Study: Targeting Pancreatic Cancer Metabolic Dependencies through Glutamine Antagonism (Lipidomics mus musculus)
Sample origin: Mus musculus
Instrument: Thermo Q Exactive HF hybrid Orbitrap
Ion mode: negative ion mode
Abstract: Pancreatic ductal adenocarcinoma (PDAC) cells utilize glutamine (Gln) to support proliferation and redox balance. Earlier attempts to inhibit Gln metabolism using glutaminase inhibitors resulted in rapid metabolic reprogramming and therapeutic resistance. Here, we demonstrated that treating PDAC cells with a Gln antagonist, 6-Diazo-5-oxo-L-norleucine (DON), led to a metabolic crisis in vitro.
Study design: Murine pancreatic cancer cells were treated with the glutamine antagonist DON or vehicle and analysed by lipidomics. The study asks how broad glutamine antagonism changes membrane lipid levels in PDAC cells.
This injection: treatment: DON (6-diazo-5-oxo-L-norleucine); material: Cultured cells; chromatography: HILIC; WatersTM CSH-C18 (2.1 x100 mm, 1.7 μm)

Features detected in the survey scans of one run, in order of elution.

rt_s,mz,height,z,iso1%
188,695.3132,1.5e4,1,32
188,608.3553,1.5e4,1,32
188,622.3708,1.1e4,1,29
188,543.3420,8.3e3,-,-
188,676.3429,8.1e3,-,-
188,464.3746,8.0e3,-,-
188,516.3227,7.2e3,-,-
190,413.2466,5.2e4,1,24
190,423.2756,4.5e4,1,30
190,478.3904,1.7e4,1,24
190,564.3675,1.3e4,1,27
190,690.3589,6.6e3,1,41
192,518.2866,8.8e3,1,31
194,481.2997,1.2e4,1,32
195,463.3071,2.3e4,-,-
195,634.3713,1.1e4,1,42
195,449.2913,8.0e3,1,33
196,552.3677,4.1e4,1,30
196,492.3465,1.2e4,1,26
196,614.4046,9.2e3,1,30
196,439.2622,8.7e3,-,-
196,648.3868,7.8e3,1,31
196,569.3577,7.1e3,-,-
196,716.3748,6.7e3,1,32
198,435.2908,2.0e4,1,26
199,413.2912,2.3e4,1,31
199,520.3023,1.8e4,1,25
199,506.2865,9.0e3,1,31
199,523.2769,8.6e3,-,-
199,602.3062,7.1e3,-,-
199,496.2580,6.8e3,-,-
199,588.2902,6.4e3,-,-
200,462.2996,4.0e4,-,-
200,425.2914,9.5e3,-,-
203,421.3174,8.0e3,-,-
205,546.3180,1.6e4,1,26
205,549.2927,6.5e3,-,-
207,504.2038,3.3e4,1,33
207,463.2891,1.4e4,-,-
207,443.2955,9.4e3,-,-
